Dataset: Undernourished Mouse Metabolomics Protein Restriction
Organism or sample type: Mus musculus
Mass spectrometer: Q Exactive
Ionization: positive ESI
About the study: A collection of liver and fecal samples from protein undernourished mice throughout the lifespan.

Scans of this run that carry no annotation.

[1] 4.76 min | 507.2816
55.0553:34 57.0345:27 60.0818:176 67.0554:52 69.0709:21 79.0554:54 81.0710:72 83.0867:28 85.0296:493 91.0556:69 93.0712:91 95.0869:51 97.0663:42 105.0714:45 107.0870:37 108.0127:37 109.1026:40 111.0821:30 119.0874:113 121.1030:30 123.0822:47 126.0238:318 133.1031:28 137.0982:65 143.0876:30 144.1040:87 162.1150:26 175.1507:66 185.1350:71 203.1463:87 221.1565:76 346.1736:35 381.2781:21 382.2639:162 448.2048:21 507.2806:999

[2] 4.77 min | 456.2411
55.0553:80 70.0662:336 72.0819:999 116.0724:830 196.0992:41 214.1097:37 341.1761:65

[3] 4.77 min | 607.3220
110.0615:49 120.0823:40 124.0777:33 152.0726:120 164.0736:42 166.0889:47 180.1042:59 198.1177:40 211.1261:46 226.1135:35 253.1374:48 270.1400:40 271.1472:184 299.1433:111 301.1581:33 330.1622:58 331.1696:245 333.1881:65 343.1685:44 346.1956:109 348.2118:54 358.1562:209 359.1649:999 464.2234:126 465.2305:49 482.2350:254 483.2422:250 589.3088:216 607.3192:90

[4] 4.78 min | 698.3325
108.0823:30 122.0982:34 136.0778:69 148.0779:28 152.0730:29 162.0939:30 164.0726:63 176.0732:28 180.1045:34 211.1260:54 224.1342:64 225.1419:320 238.1503:24 255.1523:24 263.1576:31 265.1373:133 271.1479:32 279.1515:43 281.1323:27 283.1481:344 284.1562:89 285.0944:24 297.1633:45 299.1438:34 301.1588:94 303.1745:37 307.1479:37 325.1585:133 348.2123:34 390.1539:41 408.1662:64 410.1811:32 450.1757:596 573.2460:133 574.2502:58 698.3309:999

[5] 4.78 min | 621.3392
120.0827:34 124.0773:62 136.0777:42 164.0728:52 166.0890:35 180.1046:222 210.1162:52 211.1261:52 225.1057:49 226.1132:48 229.1367:74 239.1207:50 240.1289:44 257.1320:251 270.1405:35 271.1487:56 285.1277:41 297.1277:48 299.1433:257 303.1382:251 303.1746:118 318.1645:43 333.1880:174 346.1959:392 348.2117:116 357.1485:71 358.1569:152 373.1808:999 392.2002:42 405.2096:44 406.2184:103 464.2243:351 465.2321:168 496.2511:184 497.2596:183 589.3105:603

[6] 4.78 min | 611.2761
55.0554:53 93.0713:66 95.0869:64 105.0714:49 108.0132:47 119.0873:76 121.1031:45 126.0238:780 133.1033:54 143.0877:69 145.1030:78 157.1035:128 159.1191:65 169.1037:66 171.1196:51 183.1196:103 185.1351:92 197.1357:82 199.1511:108 208.0669:237 209.1356:136 211.1510:72 223.1515:53 225.1670:88 227.1464:160 235.1514:136 243.1785:49 253.1620:102 317.2311:195 335.2415:584 353.2520:117 460.2580:457 478.2692:999 496.2801:300 514.2908:659 531.3175:229

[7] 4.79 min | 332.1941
55.0553:128 67.0553:389 69.0709:155 79.0555:293 81.0711:999 83.0505:119 91.0555:317 93.0713:629 95.0869:742 97.0661:188 105.0714:168 107.0507:123 107.0870:339 109.1032:174 117.0716:173 119.0873:178 121.0666:205 121.1030:291 123.0824:118 131.0876:372 135.0825:292 139.1143:183 145.1035:120 149.1345:266 159.1193:235 173.1351:578 191.1458:310 201.1302:310 203.1301:261 209.1570:190 219.1411:694 237.1518:581 255.1626:884 259.1942:271 315.1668:605 332.1933:478

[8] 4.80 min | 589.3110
136.0777:150 164.0730:180 180.1045:49 211.1259:81 225.1420:60 283.1480:39 333.1882:33 343.1699:999 346.1957:33 464.2251:73 465.2332:38 466.2410:32 589.3105:455

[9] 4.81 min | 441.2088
89.0400:43 117.0353:185 145.0306:560 149.0622:65 177.0572:999 265.1584:290 369.2451:48 370.2530:45 441.2120:47

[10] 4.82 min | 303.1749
96.0823:53 120.0826:91 121.0906:54 124.0777:362 138.0934:99 180.1046:999 229.1362:60 243.1167:52 257.1322:207 285.1274:206 303.1746:81

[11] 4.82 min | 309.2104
55.0190:128 55.0553:241 67.0553:288 69.0712:317 71.0502:199 79.0554:227 81.0346:99 81.0710:209 83.0502:78 91.0556:396 93.0711:218 95.0504:97 95.0871:116 105.0714:337 107.0869:81 109.0662:91 109.1032:115 111.0819:85 117.0715:107 119.0872:217 121.0667:91 129.0722:120 131.0875:86 133.0664:75 133.1028:79 135.0825:179 139.1138:174 143.0880:84 147.0825:536 161.0990:174 191.1455:81 201.1669:82 207.1041:148 231.1769:174 291.1679:116 291.1992:999

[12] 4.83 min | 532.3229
55.0553:87 81.0710:104 93.0713:111 95.0871:128 105.0714:98 107.0872:87 119.0875:81 121.1029:81 126.0238:999 133.1033:98 143.0876:92 145.1036:134 147.1190:78 157.1035:127 159.1191:130 169.1037:87 185.1354:87 199.1508:77 208.0668:192 209.1352:90 227.1469:101 317.2299:110 335.2411:231 336.2450:271 353.2519:85 354.2565:80 460.2586:241 461.2614:330 462.2737:81 478.2695:482 479.2723:629 480.2844:146 496.2800:104 497.2830:190 514.2916:184 515.2941:282

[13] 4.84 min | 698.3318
108.0827:34 120.0827:30 122.0983:24 132.0827:21 134.0986:23 136.0776:76 152.0729:23 162.0938:25 164.0732:62 176.0731:27 180.1045:38 211.1264:74 224.1335:101 225.1418:386 239.1581:21 263.1570:27 265.1373:137 271.1479:22 279.1534:36 283.1481:344 284.1558:92 297.1634:30 299.1437:27 301.1590:79 303.1743:38 307.1479:34 325.1590:139 348.2120:28 390.1531:37 406.1432:26 408.1637:50 410.1812:30 450.1755:605 573.2445:121 574.2510:55 698.3311:999

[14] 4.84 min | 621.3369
135.0698:50 136.0779:40 137.0616:125 164.0724:48 210.1155:44 211.1257:30 225.1056:47 226.1128:41 239.1210:33 240.1290:32 269.1325:31 270.1404:43 271.1471:60 285.1270:37 297.1285:50 299.1430:242 318.1642:35 333.1882:133 346.1960:306 348.2122:100 357.1501:52 358.1570:165 373.1807:999 392.2019:44 405.2104:42 406.2176:85 464.2244:298 465.2317:155 466.2391:31 496.2509:161 497.2588:193 589.3097:488 621.3408:63

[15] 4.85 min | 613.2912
55.0553:44 67.0553:45 81.0710:73 93.0714:74 95.0871:68 105.0714:88 107.0871:90 109.1028:44 119.0874:90 121.1030:53 126.0239:638 131.0873:61 133.1034:83 143.0873:59 145.1032:99 147.1191:58 157.1036:105 159.1191:120 171.1192:77 183.1198:73 185.1352:95 199.1511:119 208.0670:147 209.1356:190 211.1510:70 213.1670:102 225.1664:45 227.1465:148 227.1823:77 241.1987:47 319.2466:217 337.2570:375 462.2739:999 480.2844:568 498.2952:414 516.3063:193

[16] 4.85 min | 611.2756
55.0553:62 81.0711:39 93.0712:46 95.0869:77 105.0710:41 108.0130:40 119.0872:52 126.0238:687 143.0878:61 145.1034:74 157.1034:126 159.1194:47 169.1037:75 171.1198:61 183.1197:109 185.1349:74 193.1051:40 197.1354:72 199.1511:94 208.0669:228 209.1357:102 211.1512:68 223.1521:41 225.1667:72 227.1460:149 235.1513:141 237.1665:42 253.1624:100 317.2311:169 335.2415:538 353.2527:109 460.2576:430 478.2689:999 496.2802:275 514.2908:669 531.3172:216

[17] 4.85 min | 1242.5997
55.0553:98 70.0662:305 72.0819:117 81.0713:88 83.0868:67 84.0819:115 86.0976:154 95.0870:87 107.0870:174 110.0729:82 121.1030:80 126.0238:902 129.1041:76 133.1032:105 145.1036:125 147.1191:75 157.1032:103 159.1186:184 171.1192:130 183.1197:83 185.1352:87 199.1510:138 208.0666:203 209.1357:245 211.1520:100 213.1669:141 227.1461:273 227.1827:102 319.2481:178 335.2420:103 337.2567:599 462.2736:999 463.2756:108 480.2837:190 498.2944:165 533.3318:88

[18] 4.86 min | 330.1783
55.0553:123 57.0711:45 67.0553:160 69.0710:178 70.0296:38 79.0554:110 81.0710:215 83.0502:34 83.0867:61 91.0555:90 93.0711:387 95.0869:406 97.1026:50 99.0818:87 105.0715:134 107.0871:999 109.1028:320 119.0874:107 121.1032:395 126.0240:200 131.0873:58 133.1032:107 135.1192:132 145.1034:90 147.1192:129 149.0981:113 149.1349:695 155.1221:38 163.1144:158 177.1662:219 187.1508:241 205.1617:779 208.0669:248 230.2429:42 255.8304:40 330.1793:203

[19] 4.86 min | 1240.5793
55.0554:98 70.0662:671 72.0818:124 84.0457:123 84.0820:322 86.0978:323 110.0729:187 126.0240:999 129.1042:127 136.0778:124 143.0876:97 147.1199:100 159.1191:140 169.1040:121 183.1187:110 199.1514:173 208.0664:253 209.1357:268 211.1507:100 225.1672:117 227.1468:171 235.1501:92 317.2302:151 319.2467:170 335.2411:429 337.2585:347 460.2570:344 462.2739:848 478.2699:527 480.2801:125 498.2951:100 531.3150:199 533.3306:85 611.2772:106 1056.9786:95 1209.4113:81

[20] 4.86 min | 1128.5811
70.0662:410 72.0819:73 81.0712:96 84.0820:199 86.0978:219 91.0556:78 95.0867:96 105.0713:124 107.0871:77 110.0728:134 119.0873:101 120.0824:74 126.0238:712 129.1044:123 131.0867:67 133.1033:81 145.1031:86 157.1032:97 159.1194:111 171.1193:85 183.1194:106 185.1356:151 199.1507:141 208.0674:159 209.1359:243 213.1666:120 225.1673:79 227.1462:145 227.1827:117 319.2460:246 337.2574:448 462.2738:999 480.2843:422 498.2957:583 516.3070:274 533.3309:160

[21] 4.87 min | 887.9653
55.0553:95 60.0455:90 70.0662:611 72.0819:122 81.0711:84 84.0455:130 84.0820:355 86.0977:441 93.0711:122 95.0869:94 107.0871:133 110.0730:213 120.0826:134 126.0238:871 129.1042:195 136.0778:167 145.1033:84 159.1195:102 199.1511:160 208.0670:136 209.1353:208 213.1665:110 227.1462:172 227.1826:87 319.2463:176 337.2571:407 462.2737:999 463.2757:188 480.2849:515 481.2884:115 498.2954:460 499.2994:131 516.3049:196 531.3160:85 533.3315:179 613.2881:166

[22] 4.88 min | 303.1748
96.0823:45 120.0826:84 121.0903:70 124.0776:332 138.0932:92 180.1045:999 229.1367:56 257.1321:179 285.1271:85 303.1743:91

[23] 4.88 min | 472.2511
108.0459:64 120.0824:32 121.0903:34 124.0776:100 138.0932:65 168.0682:64 180.1045:999 303.1745:193 346.1517:31 347.1648:378 472.2508:82

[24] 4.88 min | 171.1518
55.0553:277 72.0455:999 83.0867:304 89.0722:959 107.0872:44 111.0821:72 125.0978:78 130.9678:39 133.8997:36 148.9795:68 171.1517:997

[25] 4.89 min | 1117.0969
55.0552:97 56.0505:127 60.0455:41 70.0662:999 71.0696:68 72.0818:247 83.0616:54 84.0455:263 84.0821:500 86.0978:574 87.0567:63 87.1009:57 91.0555:59 95.0619:51 102.0567:50 110.0729:337 119.0509:45 120.0825:133 126.0569:49 129.1042:243 130.0672:52 136.0688:40 136.0778:197 141.1042:48 142.9175:41 169.1001:52 183.1513:54 185.1679:56 187.1103:94 230.0105:41 403.2325:48 462.2734:73 481.7183:42 709.9330:57 726.7916:43 803.1612:52

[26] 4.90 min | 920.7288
55.0553:57 56.0505:91 60.0455:120 70.0662:999 71.0695:48 72.0818:203 83.0615:56 84.0456:208 84.0820:436 86.0977:593 87.0564:40 91.0554:51 101.0725:48 102.0564:76 110.0730:412 112.0884:37 120.0825:115 126.0237:144 129.1043:281 130.0670:103 132.0828:59 136.0780:190 141.1044:42 159.0938:104 169.0999:54 169.1359:42 183.1521:52 185.1346:43 209.1356:58 319.2468:48 337.2567:92 462.2714:154 463.2774:49 480.2853:46 498.2943:59 516.3063:40

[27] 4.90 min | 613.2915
55.0552:42 81.0710:76 93.0713:72 95.0869:64 105.0715:96 107.0870:80 109.1028:42 119.0873:67 121.1031:45 126.0238:615 131.0872:51 133.1030:77 135.1189:39 143.0877:46 145.1033:76 147.1189:57 157.1034:103 159.1192:102 171.1191:62 183.1194:53 185.1350:84 199.1511:120 208.0670:138 209.1354:184 211.1514:69 213.1669:106 227.1465:153 227.1818:86 241.1985:57 319.2465:201 337.2570:364 462.2733:999 480.2845:557 498.2950:429 516.3061:204 533.3315:46

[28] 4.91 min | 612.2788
95.0868:79 119.0873:87 126.0238:999 143.0878:82 145.1035:78 157.1035:133 159.1190:102 169.1035:79 171.1191:73 183.1194:114 185.1349:97 197.1351:94 199.1511:97 208.0667:223 209.1353:161 211.1507:82 227.1459:154 228.1497:83 235.1513:106 236.1555:74 253.1621:90 317.2304:119 318.2352:93 335.2412:321 336.2443:333 460.2578:212 461.2603:285 462.2742:159 478.2690:477 479.2721:587 496.2797:125 497.2832:171 514.2903:290 515.2938:377 531.3157:96 532.3204:119

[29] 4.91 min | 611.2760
55.0553:47 93.0713:60 95.0868:63 105.0715:41 107.0873:51 108.0130:47 119.0876:50 126.0238:727 133.1033:44 143.0876:55 145.1033:79 157.1035:133 159.1191:68 169.1039:88 171.1193:52 183.1195:107 185.1352:74 197.1353:85 199.1510:102 208.0668:212 209.1354:131 211.1511:67 223.1508:57 225.1666:84 227.1466:153 229.1616:39 235.1511:142 253.1620:110 317.2305:206 335.2414:560 353.2521:132 460.2577:450 478.2687:999 496.2795:278 514.2905:670 531.3179:201

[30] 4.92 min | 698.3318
70.0661:58 86.0975:40 108.0825:40 120.0826:60 122.0981:49 132.0829:40 136.0778:90 160.0779:48 162.0937:45 164.0727:52 180.1058:42 211.1268:67 224.1332:107 225.1416:436 225.1619:31 253.1370:35 263.1584:44 265.1375:159 271.1465:41 279.1541:36 283.1482:422 284.1536:99 297.1634:51 299.1439:43 301.1578:101 303.1756:46 307.1483:68 325.1591:156 348.2118:31 390.1552:39 394.2206:31 408.1640:76 450.1754:791 573.2444:111 574.2556:62 698.3314:999

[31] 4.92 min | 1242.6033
70.0663:298 72.0818:88 81.0710:97 84.0455:72 84.0818:148 86.0976:112 91.0555:73 93.0715:83 105.0714:167 107.0869:112 110.0729:110 119.0875:78 120.0827:85 126.0238:810 145.1031:115 147.1192:70 157.1036:118 159.1186:144 183.1192:110 185.1346:81 197.1348:74 199.1505:151 208.0666:193 209.1351:220 211.1514:112 213.1668:119 227.1463:211 227.1828:128 319.2459:263 337.2574:565 462.2735:999 463.2766:82 480.2836:129 498.2966:209 533.3316:95 613.2911:88

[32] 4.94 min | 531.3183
55.0553:87 81.0709:107 85.0296:62 85.0660:79 93.0711:119 95.0869:155 107.0869:114 109.1027:68 110.0731:68 119.0872:133 126.0238:999 131.0877:74 133.1029:74 143.0879:76 145.1031:113 147.1188:69 157.1037:135 159.1192:73 169.1031:85 183.1193:87 185.1352:77 197.1351:75 199.1513:78 208.0670:129 209.1350:91 223.1506:66 227.1459:158 235.1509:102 253.1611:72 317.2303:112 335.2418:383 353.2537:162 460.2571:464 478.2687:993 496.2802:371 514.2899:352

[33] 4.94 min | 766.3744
70.0662:31 86.0976:45 96.0822:31 120.0825:46 124.0776:260 138.0933:90 180.1045:999 229.0643:39 265.0858:37 303.1747:387 339.1233:298 464.2095:146

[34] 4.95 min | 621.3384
120.0824:39 126.0239:51 135.0700:50 136.0782:45 137.0620:186 164.0730:53 180.1044:59 210.1169:50 225.1051:53 240.1289:60 271.1474:57 297.1269:60 299.1433:283 301.1586:50 330.1631:37 332.1795:38 333.1878:251 337.2562:55 346.1960:456 348.2123:167 357.1509:55 358.1575:157 373.1805:999 392.2039:76 404.1996:40 405.2107:79 406.2182:144 462.2728:61 464.2241:500 465.2319:212 466.2382:70 480.2894:59 496.2544:133 497.2591:109 498.2986:44 589.3100:816

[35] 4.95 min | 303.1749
96.0821:55 120.0825:85 121.0905:56 124.0776:331 138.0935:108 162.0933:37 180.1045:999 229.1363:52 257.1322:185 285.1276:75 303.1744:99

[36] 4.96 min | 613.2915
55.0553:48 81.0712:71 93.0712:51 95.0869:62 105.0716:72 107.0871:91 109.1030:43 119.0874:75 121.1031:45 126.0239:554 131.0873:52 133.1033:64 143.0878:44 145.1034:84 147.1191:60 157.1036:99 159.1193:100 171.1194:59 183.1199:53 185.1353:67 199.1512:120 208.0669:135 209.1356:169 211.1512:52 213.1667:91 225.1675:43 227.1464:149 227.1815:69 241.1989:44 319.2465:181 337.2570:336 462.2737:999 480.2848:518 498.2956:425 516.3065:183 533.3328:39

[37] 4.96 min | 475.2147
120.0826:30 122.0614:44 162.0935:44 164.0732:32 206.0847:32 214.1497:47 241.1367:149 242.1459:34 255.1524:50 269.1321:82 273.1631:150 283.1471:37 285.1635:66 301.1588:805 329.1541:999 475.2189:53

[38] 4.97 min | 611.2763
55.0553:63 93.0711:59 95.0868:75 105.0714:46 108.0129:50 119.0873:72 126.0238:773 133.1030:44 143.0877:70 145.1032:71 157.1035:122 159.1190:87 169.1036:74 171.1190:60 183.1195:113 185.1351:78 187.1144:42 197.1351:78 199.1508:121 208.0667:216 209.1357:134 211.1515:75 223.1510:65 225.1662:83 227.1461:172 229.1616:57 235.1514:132 253.1619:114 317.2308:169 335.2415:664 353.2523:133 460.2577:463 478.2687:999 496.2796:284 514.2906:670 531.3176:220

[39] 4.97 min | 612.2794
81.0710:81 93.0712:87 105.0714:95 107.0870:98 119.0875:105 126.0238:999 145.1031:90 157.1034:157 159.1189:116 171.1190:88 183.1194:113 185.1349:119 199.1510:137 208.0668:283 209.1355:208 225.1665:81 227.1463:167 235.1515:101 317.2306:98 318.2346:85 319.2463:81 335.2418:295 336.2447:301 337.2568:175 460.2580:197 461.2610:263 462.2732:415 478.2691:399 479.2722:594 480.2843:247 496.2780:147 497.2829:155 498.2956:204 514.2908:311 515.2940:347 532.3201:128

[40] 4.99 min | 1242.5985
70.0661:261 81.0710:73 84.0456:91 84.0821:92 86.0976:124 95.0868:71 105.0710:84 107.0869:83 110.0728:88 119.0874:78 126.0238:707 129.1043:66 131.0877:68 145.1035:96 157.1038:77 159.1195:151 171.1191:74 183.1196:80 185.1352:78 199.1509:147 208.0666:152 209.1356:207 211.1499:84 213.1669:103 227.1472:173 227.1820:92 241.1976:67 319.2466:237 337.2571:523 462.2736:999 463.2748:70 480.2833:161 498.2964:178 516.3040:62 533.3338:131 613.2878:69
